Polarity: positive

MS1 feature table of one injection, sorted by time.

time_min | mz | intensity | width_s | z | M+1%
11.30 | 569.234 | 2.8e1 | 5 | - | -
11.30 | 620.269 | 2.3e1 | 5 | - | -
11.30 | 1352.745 | 1.9e1 | 3 | 1 | 58
11.31 | 1039.671 | 6.9e1 | 3 | - | -
11.31 | 1057.636 | 6.2e1 | 3 | - | -
11.31 | 240.098 | 3.7e1 | 8 | - | -
11.31 | 287.624 | 3.3e1 | 4 | - | -
11.31 | 139.991 | 2.9e1 | 7 | - | -
11.31 | 1120.601 | 2.6e1 | 6 | - | -
11.31 | 523.679 | 2.2e1 | 3 | - | -
11.31 | 278.623 | 1.9e1 | 5 | 2 | 39
11.31 | 111.520 | 1.9e1 | 3 | - | -
11.31 | 354.270 | 8.1e1 | 5 | - | -
11.31 | 548.293 | 4.1e1 | 8 | 1 | 50
11.31 | 498.318 | 3.9e1 | 8 | - | -
11.31 | 545.781 | 3.1e1 | 2 | - | -
11.31 | 1041.632 | 2.3e1 | 4 | - | -
11.31 | 547.791 | 2.0e1 | 3 | - | -
11.32 | 601.266 | 7.4e1 | 6 | - | -
11.32 | 1052.605 | 2.8e1 | 6 | - | -
11.32 | 184.070 | 2.3e1 | 2 | - | -
11.32 | 544.785 | 2.0e1 | 4 | - | -
11.33 | 560.377 | 4.5e1 | 4 | - | -
11.33 | 562.281 | 3.3e1 | 5 | - | -
11.33 | 696.412 | 1.9e1 | 6 | - | -
11.34 | 701.375 | 4.2e1 | 5 | - | -
11.34 | 562.271 | 2.4e1 | 5 | - | -
11.35 | 158.959 | 5.2e1 | 7 | - | -
11.35 | 596.311 | 4.6e1 | 9 | 1 | 40
11.35 | 701.366 | 3.6e1 | 5 | - | -
11.35 | 262.226 | 2.1e1 | 4 | - | -
11.36 | 639.198 | 1.9e1 | 5 | - | -
11.36 | 636.202 | 3.8e1 | 7 | - | -
11.37 | 515.327 | 2.1e1 | 7 | - | -
11.38 | 532.351 | 6.0e1 | 11 | - | -
11.38 | 569.242 | 3.5e1 | 4 | - | -
11.38 | 568.233 | 3.5e1 | 6 | - | -
11.38 | 355.280 | 2.7e1 | 5 | - | -
11.39 | 243.213 | 2.6e1 | 8 | - | -
11.40 | 532.344 | 6.6e1 | 7 | 1 | 35
11.40 | 546.358 | 5.1e1 | 4 | 1 | 49
11.40 | 186.965 | 2.1e1 | 4 | - | -
11.40 | 130.969 | 1.9e1 | 15 | - | -
11.40 | 143.959 | 1.9e1 | 5 | - | -
11.40 | 440.273 | 1.9e1 | 9 | - | -
11.41 | 560.372 | 7.4e1 | 3 | - | -
11.42 | 993.605 | 3.9e1 | 2 | - | -
11.42 | 338.273 | 3.5e1 | 5 | - | -
11.42 | 547.377 | 2.6e1 | 5 | - | -
11.42 | 553.272 | 2.6e1 | 2 | - | -
11.42 | 482.321 | 7.8e1 | 10 | - | -
11.42 | 500.278 | 6.9e1 | 3 | - | -
11.42 | 524.282 | 5.5e1 | 6 | - | -
11.42 | 702.366 | 2.8e1 | 4 | 1 | 29
11.43 | 505.255 | 7.7e1 | 9 | 1 | 37
11.43 | 471.237 | 2.9e1 | 6 | - | -
11.43 | 128.950 | 2.0e1 | 10 | - | -
11.44 | 955.570 | 5.4e1 | 3 | 1 | 57
11.44 | 1004.521 | 2.0e1 | 3 | - | -
11.46 | 158.963 | 4.5e1 | 4 | - | -
11.46 | 558.174 | 3.6e1 | 11 | - | -
11.46 | 563.179 | 3.2e1 | 3 | - | -
11.47 | 560.174 | 2.8e1 | 4 | - | -
11.47 | 534.218 | 2.7e1 | 3 | - | -
11.47 | 993.523 | 2.3e1 | 4 | - | -
11.47 | 529.246 | 8.0e1 | 6 | - | -
11.47 | 287.629 | 3.1e1 | 5 | - | -
11.47 | 1064.456 | 2.4e1 | 7 | - | -
11.48 | 334.245 | 6.1e1 | 8 | - | -
11.48 | 229.049 | 4.2e1 | 5 | - | -
11.49 | 412.207 | 7.8e1 | 9 | - | -
11.49 | 1039.677 | 5.8e1 | 5 | 1 | 78
11.49 | 259.205 | 5.3e1 | 11 | - | -
11.49 | 619.251 | 3.0e1 | 4 | - | -
11.49 | 999.607 | 2.5e1 | 3 | - | -
11.49 | 540.753 | 2.2e1 | 6 | - | -
11.50 | 500.273 | 6.8e1 | 6 | 1 | 33
11.50 | 1009.504 | 5.4e1 | 8 | 1 | 51
11.50 | 1025.592 | 4.9e1 | 7 | - | -
11.50 | 986.559 | 2.0e1 | 7 | - | -
11.50 | 247.057 | 2.0e1 | 6 | - | -
11.51 | 955.584 | 5.0e1 | 5 | - | -
11.51 | 1038.461 | 2.8e1 | 3 | 1 | 57
11.51 | 1036.485 | 2.1e1 | 5 | - | -
11.52 | 955.573 | 7.7e1 | 4 | - | -
11.52 | 1011.516 | 5.6e1 | 9 | - | -
11.52 | 1046.550 | 3.0e1 | 5 | - | -
11.52 | 1013.527 | 2.8e1 | 5 | - | -
11.52 | 534.212 | 2.3e1 | 3 | - | -
11.52 | 410.193 | 2.0e1 | 4 | - | -
11.52 | 1070.500 | 1.9e1 | 4 | - | -
11.53 | 561.178 | 5.4e1 | 9 | - | -
11.53 | 410.199 | 2.5e1 | 8 | - | -
11.53 | 1019.595 | 2.0e1 | 4 | - | -
11.53 | 1026.591 | 4.7e1 | 8 | - | -
11.53 | 1079.509 | 2.4e1 | 6 | - | -
11.54 | 413.212 | 3.2e1 | 4 | - | -
11.54 | 998.644 | 3.0e1 | 2 | - | -
11.54 | 635.195 | 3.0e1 | 3 | - | -
11.55 | 1024.586 | 6.7e1 | 9 | - | -
11.55 | 1077.493 | 4.2e1 | 4 | - | -
11.56 | 1039.664 | 7.9e1 | 3 | - | -
11.56 | 545.783 | 4.7e1 | 5 | - | -
11.56 | 546.789 | 4.2e1 | 4 | - | -
11.56 | 506.256 | 2.9e1 | 6 | - | -
11.56 | 1043.578 | 2.6e1 | 5 | 1 | 62
11.56 | 240.100 | 2.0e1 | 10 | - | -
11.56 | 1087.556 | 1.9e1 | 4 | - | -
11.57 | 539.295 | 6.6e1 | 4 | - | -
11.57 | 243.208 | 5.4e1 | 3 | - | -
11.57 | 544.779 | 3.8e1 | 7 | - | -
11.57 | 1048.593 | 3.5e1 | 4 | - | -
11.57 | 520.040 | 2.6e1 | 4 | - | -
11.57 | 540.761 | 2.3e1 | 3 | 2 | 60
11.58 | 287.629 | 3.6e1 | 3 | - | -
11.58 | 573.243 | 2.8e1 | 3 | - | -
11.58 | 544.788 | 2.6e1 | 6 | - | -
11.58 | 574.235 | 2.4e1 | 3 | - | -
11.58 | 576.255 | 2.2e1 | 5 | - | -
11.58 | 581.282 | 2.2e1 | 9 | - | -
11.58 | 619.255 | 4.1e1 | 4 | - | -
11.58 | 548.287 | 3.7e1 | 4 | - | -
11.58 | 576.247 | 2.5e1 | 5 | - | -
11.58 | 617.240 | 1.9e1 | 4 | - | -
11.62 | 568.231 | 6.6e1 | 6 | - | -
11.62 | 571.242 | 4.4e1 | 9 | - | -
11.62 | 515.322 | 4.2e1 | 6 | - | -
11.62 | 633.187 | 3.9e1 | 5 | - | -
11.62 | 542.771 | 2.3e1 | 4 | - | -
11.63 | 543.283 | 8.7e1 | 4 | - | -
11.63 | 596.310 | 2.6e1 | 6 | - | -
11.64 | 497.315 | 8.7e1 | 5 | 1 | 29
11.64 | 515.315 | 4.5e1 | 8 | - | -
11.64 | 545.270 | 3.5e1 | 8 | - | -
11.64 | 128.952 | 2.3e1 | 7 | - | -
11.64 | 511.249 | 5.9e1 | 9 | - | -
11.64 | 542.781 | 2.5e1 | 4 | - | -
11.64 | 269.177 | 2.4e1 | 7 | - | -
11.64 | 800.932 | 2.3e1 | 4 | - | -
11.64 | 544.767 | 2.3e1 | 3 | - | -
11.65 | 497.308 | 8.5e1 | 9 | - | -
11.65 | 262.225 | 5.7e1 | 4 | - | -
11.65 | 544.278 | 4.4e1 | 4 | - | -
11.65 | 309.210 | 3.3e1 | 6 | - | -
11.65 | 570.236 | 3.3e1 | 4 | - | -
11.65 | 553.282 | 3.1e1 | 7 | - | -
11.65 | 311.030 | 2.6e1 | 4 | - | -
11.65 | 286.119 | 2.5e1 | 5 | - | -
11.66 | 229.144 | 2.0e1 | 6 | - | -
11.67 | 598.309 | 3.8e1 | 10 | - | -
11.67 | 601.269 | 3.2e1 | 3 | - | -
11.67 | 115.966 | 2.2e1 | 8 | - | -
11.69 | 158.963 | 4.7e1 | 28 | - | -
11.70 | 653.229 | 2.2e1 | 7 | - | -
11.72 | 141.959 | 4.4e1 | 10 | - | -
11.74 | 619.286 | 8.1e1 | 6 | 1 | 31
11.74 | 139.988 | 4.6e1 | 24 | - | -
11.74 | 143.959 | 2.2e1 | 5 | - | -
11.76 | 520.346 | 4.3e1 | 5 | - | -
11.78 | 335.152 | 3.0e1 | 7 | - | -
11.78 | 524.280 | 2.0e1 | 5 | - | -
11.78 | 1103.803 | 1.9e1 | 5 | - | -
11.79 | 454.291 | 6.4e1 | 8 | - | -
11.79 | 110.020 | 2.1e1 | 6 | - | -
11.80 | 494.326 | 2.1e1 | 7 | - | -
11.80 | 140.997 | 2.2e1 | 13 | - | -
11.84 | 143.961 | 2.7e1 | 10 | - | -
11.85 | 154.987 | 2.2e1 | 4 | - | -
11.86 | 523.276 | 5.6e1 | 6 | - | -
11.88 | 497.335 | 6.6e1 | 7 | - | -
11.88 | 184.985 | 2.7e1 | 3 | - | -
11.89 | 113.014 | 1.9e1 | 24 | - | -
11.92 | 507.274 | 5.7e1 | 11 | - | -
11.94 | 529.255 | 4.9e1 | 9 | - | -
11.95 | 455.216 | 6.6e1 | 10 | - | -
11.97 | 128.952 | 2.0e1 | 14 | - | -
12.01 | 337.275 | 2.4e1 | 4 | - | -
12.02 | 110.018 | 2.8e1 | 48 | - | -
12.02 | 380.334 | 2.7e1 | 4 | - | -
12.02 | 112.515 | 1.9e1 | 5 | - | -
12.04 | 184.988 | 3.8e1 | 12 | - | -
12.04 | 143.962 | 3.1e1 | 9 | - | -
12.04 | 677.380 | 2.6e1 | 6 | - | -
12.06 | 111.520 | 4.1e1 | 15 | - | -
12.07 | 401.289 | 4.5e1 | 9 | - | -
12.08 | 379.304 | 2.0e1 | 7 | - | -
12.08 | 357.268 | 4.8e1 | 4 | - | -
12.08 | 476.281 | 2.3e1 | 6 | - | -
12.09 | 141.958 | 3.4e1 | 13 | - | -
12.09 | 424.356 | 2.1e1 | 5 | - | -
12.10 | 113.967 | 2.8e1 | 5 | - | -
12.11 | 436.281 | 5.3e1 | 5 | - | -
12.13 | 262.148 | 2.8e1 | 5 | - | -
12.13 | 679.407 | 2.1e1 | 15 | - | -
12.16 | 476.273 | 2.0e1 | 4 | - | -
12.16 | 128.955 | 1.9e1 | 6 | - | -
12.17 | 433.227 | 3.4e1 | 5 | - | -
12.18 | 277.182 | 7.6e1 | 4 | - | -
12.18 | 598.289 | 2.7e1 | 5 | - | -
12.19 | 262.142 | 2.5e1 | 3 | - | -
